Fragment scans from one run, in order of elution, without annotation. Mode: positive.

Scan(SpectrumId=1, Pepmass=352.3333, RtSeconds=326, mz=[213.200, 241.233, 245.227, 309.296, 311.311, 312.316, 313.314, 329.323, 330.325, 331.326], intensity=[581, 538, 488, 622, 9531, 2515, 550, 10000, 3079, 522])

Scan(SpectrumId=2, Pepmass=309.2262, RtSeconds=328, mz=[161.026, 166.929, 168.004, 168.862, 205.047, 218.863, 219.096, 219.814, 277.075, 290.210], intensity=[5444, 5298, 4060, 5840, 4702, 4307, 4556, 4158, 7476, 10000])

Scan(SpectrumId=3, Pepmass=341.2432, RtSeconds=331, mz=[136.107, 153.135, 154.118, 155.103, 155.122, 160.987, 171.145, 172.129, 172.146, 306.205], intensity=[342, 520, 10000, 565, 1289, 342, 1796, 478, 329, 308])

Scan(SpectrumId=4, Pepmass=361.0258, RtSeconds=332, mz=[194.112, 201.160, 242.172, 254.209, 258.920, 259.922, 260.899, 261.899, 274.915, 345.289], intensity=[10000, 1517, 1881, 1748, 4685, 1565, 5415, 1893, 4697, 1554])

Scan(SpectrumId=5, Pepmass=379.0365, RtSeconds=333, mz=[194.111, 195.115, 208.126, 210.108, 258.919, 260.899, 274.915, 275.911, 278.913, 377.186], intensity=[7319, 2144, 4458, 2238, 6978, 6968, 10000, 1775, 1691, 5420])

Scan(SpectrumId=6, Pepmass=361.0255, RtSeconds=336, mz=[159.113, 194.111, 242.172, 258.918, 259.917, 260.900, 274.917, 277.895, 286.890, 286.913], intensity=[1138, 10000, 3555, 2498, 2275, 4028, 2346, 1320, 1238, 1128])

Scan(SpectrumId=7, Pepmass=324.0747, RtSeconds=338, mz=[154.119, 180.940, 196.936, 198.951, 199.951, 214.946, 216.962, 232.958, 259.059, 260.062], intensity=[1149, 4006, 3777, 10000, 1688, 1262, 4133, 974, 1968, 920])

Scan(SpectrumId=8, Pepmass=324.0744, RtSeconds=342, mz=[154.118, 180.940, 196.935, 198.950, 199.952, 200.949, 214.946, 216.962, 232.957, 233.078], intensity=[8237, 7734, 5459, 10000, 1290, 1398, 2267, 3982, 2118, 1311])

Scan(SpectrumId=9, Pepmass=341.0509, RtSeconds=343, mz=[155.102, 194.112, 216.943, 242.245, 282.278, 303.056, 325.292, 339.140, 339.177, 341.050], intensity=[4309, 3955, 3528, 8120, 5020, 6328, 10000, 4709, 3982, 7427])

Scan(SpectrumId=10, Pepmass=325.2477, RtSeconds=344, mz=[154.118, 155.122, 171.144, 180.940, 182.937, 196.934, 198.951, 216.961, 217.962, 232.956], intensity=[10000, 1324, 3652, 5615, 1545, 2258, 6943, 3215, 1716, 1641])

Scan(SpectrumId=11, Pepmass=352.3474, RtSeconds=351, mz=[127.088, 168.134, 185.162, 194.112, 241.230, 311.312, 312.314, 329.323, 349.201, 350.233], intensity=[2822, 3225, 2673, 2561, 3850, 10000, 3022, 9097, 2510, 2703])

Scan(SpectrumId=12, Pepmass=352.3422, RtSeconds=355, mz=[171.152, 185.168, 194.111, 213.199, 241.231, 311.311, 312.314, 329.322, 330.325, 350.231], intensity=[2336, 2325, 2401, 2632, 2343, 10000, 2861, 8394, 2542, 3391])

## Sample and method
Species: Aspergillus oryzae
Acquired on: impact II
Study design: Aspergillus oryzae RIB40 was cultured in three different media (YPD, AF6 and EG:JM) and profiled by LC-MS/MS. The design allows comparison of metabolite profiles across growth media.
This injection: medium: AF6; strain: RIB40
Data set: Aspergillus oryzae RIB40 in different media
Keywords: Aspergillus oryzae RIB40, Aspergillus
